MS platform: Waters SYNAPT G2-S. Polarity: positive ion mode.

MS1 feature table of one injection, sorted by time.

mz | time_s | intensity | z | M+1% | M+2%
1128.245 | 1322 | 4.8e2 | - | - | -
800.206 | 1322 | 7.8e2 | - | - | -
1170.270 | 1322 | 6.1e2 | - | - | -
763.179 | 1322 | 5.8e2 | - | - | -
1128.279 | 1322 | 3.7e2 | - | - | -
240.226 | 1324 | 4.2e2 | - | - | -
713.035 | 1324 | 3.8e2 | - | - | -
605.035 | 1324 | 5.1e2 | - | - | -
141.034 | 1324 | 8.6e2 | - | - | -
984.235 | 1324 | 6.6e2 | - | - | -
689.168 | 1324 | 5.3e2 | - | - | -
393.035 | 1324 | 4.9e2 | - | - | -
802.205 | 1324 | 4.0e2 | - | - | -
262.058 | 1324 | 3.8e2 | - | - | -
337.084 | 1327 | 5.2e2 | - | - | -
836.208 | 1327 | 6.2e2 | - | - | -
279.127 | 1327 | 4.3e2 | - | - | -
415.021 | 1327 | 3.9e2 | - | - | -
503.087 | 1327 | 3.9e2 | - | - | -
1169.286 | 1327 | 7.8e2 | - | - | -
1132.256 | 1327 | 5.3e2 | - | - | -
751.199 | 1327 | 4.5e2 | - | - | -
614.162 | 1328 | 4.5e2 | - | - | -
119.014 | 1328 | 6.4e2 | - | - | -
876.211 | 1328 | 4.0e2 | - | - | -
1173.286 | 1329 | 4.1e2 | - | - | -
800.217 | 1329 | 6.1e2 | - | - | -
799.197 | 1329 | 4.9e2 | - | - | -
1171.267 | 1329 | 4.7e2 | - | - | -
447.113 | 1329 | 4.3e2 | - | - | -
688.173 | 1331 | 8.4e2 | - | - | -
326.367 | 1331 | 4.6e2 | - | - | -
910.216 | 1333 | 6.9e2 | - | - | -
1169.273 | 1333 | 4.6e2 | - | - | -
713.033 | 1333 | 4.5e2 | - | - | -
982.243 | 1333 | 8.1e2 | - | - | -
801.214 | 1333 | 7.1e2 | - | - | -
1059.249 | 1334 | 4.0e2 | - | - | -
614.156 | 1335 | 7.9e2 | - | - | -
362.356 | 1335 | 6.2e2 | - | - | -
876.231 | 1335 | 5.5e2 | - | - | -
442.041 | 1335 | 5.0e2 | - | - | -
391.038 | 1337 | 4.6e2 | - | - | -
262.053 | 1337 | 4.5e2 | - | - | -
607.034 | 1337 | 4.2e2 | - | - | -
237.055 | 1337 | 6.3e2 | - | - | -
1172.285 | 1337 | 6.0e2 | - | - | -
237.051 | 1338 | 6.2e2 | - | - | -
487.481 | 1338 | 5.4e2 | - | - | -
182.186 | 1338 | 4.3e2 | - | - | -
355.061 | 1338 | 4.0e2 | - | - | -
710.175 | 1339 | 4.4e2 | - | - | -
876.224 | 1339 | 8.7e2 | - | - | -
1170.287 | 1339 | 8.3e2 | - | - | -
242.275 | 1339 | 4.8e2 | - | - | -
217.045 | 1339 | 4.1e2 | - | - | -
836.196 | 1339 | 8.1e2 | - | - | -
550.607 | 1339 | 7.0e2 | - | - | -
1098.279 | 1339 | 6.5e2 | - | - | -
519.963 | 1339 | 5.6e2 | - | - | -
1172.296 | 1339 | 5.2e2 | - | - | -
710.165 | 1339 | 4.6e2 | - | - | -
71.050 | 1340 | 4.3e2 | - | - | -
658.038 | 1340 | 3.9e2 | - | - | -
910.220 | 1340 | 4.9e2 | - | - | -
253.026 | 1341 | 4.3e2 | - | - | -
364.176 | 1341 | 4.0e2 | - | - | -
1170.275 | 1341 | 8.3e2 | - | - | -
349.100 | 1341 | 6.6e2 | - | - | -
466.963 | 1341 | 4.3e2 | - | - | -
355.061 | 1343 | 4.5e2 | - | - | -
263.096 | 1343 | 6.2e2 | - | - | -
1173.281 | 1344 | 4.5e2 | - | - | -
985.230 | 1344 | 4.0e2 | - | - | -
613.165 | 1344 | 5.8e2 | - | - | -
281.042 | 1344 | 5.0e2 | - | - | -
837.197 | 1344 | 5.0e2 | - | - | -
519.116 | 1344 | 4.0e2 | - | - | -
1132.257 | 1345 | 7.1e2 | - | - | -
178.056 | 1345 | 4.1e2 | - | - | -
1095.278 | 1347 | 6.3e2 | - | - | -
517.966 | 1347 | 5.3e2 | - | - | -
253.023 | 1348 | 3.9e2 | - | - | -
521.961 | 1349 | 4.7e2 | - | - | -
133.029 | 1349 | 5.1e2 | - | - | -
876.213 | 1350 | 8.2e2 | 1 | 70 | -
265.042 | 1350 | 5.6e2 | - | - | -
550.604 | 1350 | 8.6e2 | - | - | -
1171.299 | 1350 | 4.6e2 | - | - | -
1171.268 | 1350 | 4.2e2 | - | - | -
1054.231 | 1350 | 7.4e2 | - | - | -
951.238 | 1350 | 6.0e2 | - | - | -
654.219 | 1350 | 3.8e2 | - | - | -
487.486 | 1351 | 6.5e2 | - | - | -
1098.281 | 1351 | 3.9e2 | - | - | -
910.222 | 1353 | 5.4e2 | - | - | -
951.232 | 1354 | 6.4e2 | - | - | -
836.191 | 1354 | 5.8e2 | - | - | -
911.211 | 1354 | 3.9e2 | - | - | -
92.999 | 1354 | 5.0e2 | - | - | -
